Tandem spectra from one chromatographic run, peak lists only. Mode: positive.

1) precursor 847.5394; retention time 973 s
strong (>30%): 847.5405
medium (5-30%): 845.5253

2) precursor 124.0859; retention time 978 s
strong (>30%): 124.0874
weak (<5%): 83.0601 122.0970

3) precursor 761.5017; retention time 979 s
strong (>30%): 761.5021
weak (<5%): 759.4814 301.1435 307.2645

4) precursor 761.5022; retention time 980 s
strong (>30%): 761.5027
weak (<5%): 307.2649 301.1440

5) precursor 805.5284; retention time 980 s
strong (>30%): 805.5284
weak (<5%): 803.5074

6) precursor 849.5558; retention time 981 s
strong (>30%): 849.5558
weak (<5%): 847.5350

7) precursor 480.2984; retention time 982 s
strong (>30%): 480.2978
medium (5-30%): 478.7841 478.2818

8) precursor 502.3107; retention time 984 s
strong (>30%): 502.3108
medium (5-30%): 500.2948 307.2638

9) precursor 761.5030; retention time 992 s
strong (>30%): 761.5033
weak (<5%): 307.2650

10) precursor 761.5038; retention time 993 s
strong (>30%): 761.5031
weak (<5%): 307.2654 759.4788

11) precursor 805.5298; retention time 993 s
strong (>30%): 805.5289
weak (<5%): 803.5053 307.2646

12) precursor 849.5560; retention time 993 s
strong (>30%): 849.5561
weak (<5%): 847.5327 551.3073

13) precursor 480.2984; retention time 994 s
strong (>30%): 480.2983
medium (5-30%): 478.7850 478.2829
weak (<5%): 307.2651

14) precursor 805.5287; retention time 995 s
strong (>30%): 805.5281
weak (<5%): 803.5054

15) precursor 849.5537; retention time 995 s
strong (>30%): 849.5547
weak (<5%): 847.5298

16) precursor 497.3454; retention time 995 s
strong (>30%): 497.3447
weak (<5%): 226.9512

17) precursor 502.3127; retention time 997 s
strong (>30%): 502.3122
medium (5-30%): 307.2645 500.2966 500.7989
weak (<5%): 172.0588 308.2666

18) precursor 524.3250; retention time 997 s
strong (>30%): 524.3251
medium (5-30%): 522.3105 522.8120

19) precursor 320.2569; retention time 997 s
strong (>30%): 320.2569
medium (5-30%): 319.2244
weak (<5%): 320.2317

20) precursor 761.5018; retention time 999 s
strong (>30%): 761.5017
weak (<5%): 307.2648

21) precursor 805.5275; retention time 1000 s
strong (>30%): 805.5278
weak (<5%): 507.2776 307.2642

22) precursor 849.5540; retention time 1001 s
strong (>30%): 849.5530
weak (<5%): 307.2639 551.3010

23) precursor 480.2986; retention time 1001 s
strong (>30%): 480.2978 478.3213
medium (5-30%): 434.2585 435.2623 405.2207
weak (<5%): 390.1963 449.2798 285.1379 307.2635 329.2014 448.2752 436.2665 406.2224 420.2562

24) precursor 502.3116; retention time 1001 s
strong (>30%): 502.3105
weak (<5%): 307.2624

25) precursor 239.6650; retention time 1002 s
strong (>30%): 218.1353 225.1461
medium (5-30%): 165.1051 167.0735 230.0956 129.0576 154.1137

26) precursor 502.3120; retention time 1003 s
strong (>30%): 502.3109
weak (<5%): 307.2651 172.0582

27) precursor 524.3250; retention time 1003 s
strong (>30%): 524.3242

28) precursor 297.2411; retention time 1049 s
strong (>30%): 297.2417

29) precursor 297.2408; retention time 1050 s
strong (>30%): 297.2408

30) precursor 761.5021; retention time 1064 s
strong (>30%): 761.5015

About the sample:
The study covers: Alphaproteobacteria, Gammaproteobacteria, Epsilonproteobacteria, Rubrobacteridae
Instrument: maXis
Method: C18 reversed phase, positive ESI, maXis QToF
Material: bacterial cells
Extract: acetone extract of biomass
Project: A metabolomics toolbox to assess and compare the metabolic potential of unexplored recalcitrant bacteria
